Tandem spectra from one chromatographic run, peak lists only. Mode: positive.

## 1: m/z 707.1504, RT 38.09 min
m/z|Intensity (%)
563.5422|72
521.4131|44
431.0885|95
430.0888|44
371.1111|48
357.0705|100
356.0680|72
355.0743|54
226.9509|85
223.0633|51

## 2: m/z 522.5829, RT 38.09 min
m/z|Intensity (%)
519.3098|13
270.9768|9
270.3176|14
233.1733|10
179.0996|11
177.0915|100
167.0833|9
162.9455|9
109.1007|9
106.0362|9

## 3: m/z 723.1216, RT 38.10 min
m/z|Intensity (%)
720.5780|10
685.4120|9
683.5070|15
554.2720|15
553.2642|24
525.2332|12
242.9280|12
226.9553|13
185.0771|9
184.0742|100

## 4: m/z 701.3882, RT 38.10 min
m/z|Intensity (%)
429.0895|20
409.2941|21
371.1050|26
362.9261|27
359.0294|34
356.0708|28
355.0724|93
297.0834|28
226.9517|100
223.0645|34

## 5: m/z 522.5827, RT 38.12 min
m/z|Intensity (%)
520.5746|22
400.1656|30
399.1782|18
253.8781|15
226.0419|16
184.8883|16
178.0973|43
177.0932|100
149.0488|18
107.0893|17

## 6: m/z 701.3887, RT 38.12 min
m/z|Intensity (%)
430.0885|26
429.0889|29
409.2935|40
371.1026|41
359.0285|28
356.0717|28
355.0707|100
299.0623|29
226.9522|92
223.0641|50

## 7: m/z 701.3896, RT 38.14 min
m/z|Intensity (%)
429.0919|35
409.2926|40
372.1006|26
371.1031|38
362.9280|25
356.0704|30
355.0710|100
299.0661|24
226.9527|76
223.0642|39

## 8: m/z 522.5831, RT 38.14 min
m/z|Intensity (%)
400.1787|16
399.1784|38
345.1400|9
339.2899|9
270.3140|10
226.9576|9
179.1050|10
177.0918|100
151.1145|12
137.0021|9

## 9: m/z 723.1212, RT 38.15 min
m/z|Intensity (%)
721.5935|28
720.5987|63
474.9701|25
421.2605|24
265.9596|23
226.9559|45
207.0991|23
184.0748|100
164.0108|22
158.9648|24

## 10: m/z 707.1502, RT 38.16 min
m/z|Intensity (%)
563.5404|93
431.0843|58
410.2884|58
372.0962|64
358.0748|99
357.0679|85
355.0689|100
281.0506|60
224.0657|66
223.0622|66

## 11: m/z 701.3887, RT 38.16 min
m/z|Intensity (%)
429.0865|42
409.2924|62
371.1017|62
359.0280|45
356.0715|57
355.0714|100
315.1049|47
299.0620|37
226.9509|90
223.0640|51

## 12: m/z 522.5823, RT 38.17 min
m/z|Intensity (%)
520.5841|16
399.1782|29
345.1221|24
339.2883|15
295.2336|14
247.2054|14
178.0971|29
177.0918|100
134.9993|16
105.0374|21

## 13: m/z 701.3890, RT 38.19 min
m/z|Intensity (%)
503.2472|27
429.0907|37
409.2918|43
371.1006|36
356.0731|39
355.0706|100
315.1054|45
299.0628|42
226.9530|79
223.0634|46

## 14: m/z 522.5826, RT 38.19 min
m/z|Intensity (%)
453.2147|12
400.1849|24
399.1756|28
357.0656|11
340.2990|12
317.0831|11
178.0937|22
177.0912|100
123.0469|11
105.0335|13

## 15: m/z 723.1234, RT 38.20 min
m/z|Intensity (%)
721.5930|27
721.4974|22
720.5892|51
525.2267|38
521.2188|27
450.8683|21
407.9710|16
270.9766|15
226.9453|42
184.0738|100

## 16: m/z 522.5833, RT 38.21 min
m/z|Intensity (%)
520.3329|12
455.3126|16
377.1827|19
337.2030|11
298.3407|15
178.0955|19
177.0935|100
158.9722|11
134.8207|11
105.0396|11

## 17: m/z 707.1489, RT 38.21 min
m/z|Intensity (%)
563.5389|70
372.1035|68
361.0334|51
360.0305|55
359.0230|82
358.0714|56
357.0705|100
356.0698|89
300.0634|53
223.0625|50

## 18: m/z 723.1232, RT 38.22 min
m/z|Intensity (%)
720.5892|38
720.3749|12
719.5586|12
366.2316|14
362.9189|17
339.2948|12
289.8366|12
264.9389|12
226.9509|26
184.0735|100

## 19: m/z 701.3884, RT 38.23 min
m/z|Intensity (%)
555.3446|47
503.2467|34
409.2917|59
371.1017|50
359.0289|35
356.0711|34
355.0692|100
315.1071|33
226.9524|56
223.0654|49

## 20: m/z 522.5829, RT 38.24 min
m/z|Intensity (%)
520.2590|17
520.1865|14
479.2741|14
400.1879|17
399.1704|34
378.1965|17
270.3158|24
250.1815|14
177.0905|100
105.0344|28

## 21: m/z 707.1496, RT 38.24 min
m/z|Intensity (%)
564.5444|62
563.5404|70
373.0993|40
371.1077|37
358.0673|50
357.0691|100
356.0733|73
355.0688|42
301.0608|47
299.0651|39

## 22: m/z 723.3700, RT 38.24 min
m/z|Intensity (%)
683.5081|7
554.2577|10
553.2585|8
527.2265|13
526.2324|14
525.2275|67
337.2767|14
185.0789|10
184.0733|100
164.0110|12

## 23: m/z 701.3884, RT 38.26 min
m/z|Intensity (%)
503.2440|33
429.0948|36
409.2946|52
371.1026|45
356.0711|29
355.0705|100
315.1054|34
299.0647|37
226.9518|52
223.0632|41

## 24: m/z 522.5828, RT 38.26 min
m/z|Intensity (%)
508.9781|10
505.3465|10
453.2068|10
399.1856|12
345.1275|14
298.3446|13
227.9502|10
178.0979|10
177.0916|100
123.0448|10

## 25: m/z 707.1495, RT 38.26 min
m/z|Intensity (%)
563.5403|84
431.0891|56
373.0975|51
372.0984|53
361.0243|62
359.0310|100
357.0685|82
356.0754|85
355.0755|98
299.0722|52

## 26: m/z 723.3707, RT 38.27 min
m/z|Intensity (%)
553.2569|15
526.2336|45
525.2320|100
362.9245|11
337.2706|22
251.0460|12
226.9510|10
185.0779|12
184.0738|100
164.0105|15

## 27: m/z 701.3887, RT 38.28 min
m/z|Intensity (%)
563.5397|31
503.2458|29
429.0891|39
409.2921|67
371.1023|58
359.0300|43
355.0697|98
315.1052|56
226.9514|100
223.0653|43

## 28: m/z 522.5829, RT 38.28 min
m/z|Intensity (%)
520.5810|11
399.1837|18
362.9323|11
328.1329|10
270.3152|12
225.0425|13
179.0942|11
177.0904|100
106.0505|10
105.0332|28

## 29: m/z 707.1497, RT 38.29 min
m/z|Intensity (%)
703.4067|45
564.5453|45
563.5388|100
372.0986|69
361.0272|73
358.0693|45
357.0694|88
356.0722|67
355.0681|57
226.9517|44

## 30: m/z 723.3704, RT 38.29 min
m/z|Intensity (%)
683.4906|17
526.2313|20
525.2284|100
339.2943|9
337.2690|10
226.9517|8
185.0775|29
184.0740|93
164.0082|15
145.9977|9

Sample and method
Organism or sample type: Pseudomonas aeruginosa
Instrument: maXis
Study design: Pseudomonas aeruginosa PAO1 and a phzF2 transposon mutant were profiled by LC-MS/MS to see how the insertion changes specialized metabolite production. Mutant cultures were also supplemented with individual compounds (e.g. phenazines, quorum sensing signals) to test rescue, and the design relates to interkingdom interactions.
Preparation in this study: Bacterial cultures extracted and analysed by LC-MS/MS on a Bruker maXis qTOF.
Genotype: wild type
Strain: PAO1
Title: Paeruginosa PAO1 - PhzF2 metabolomics
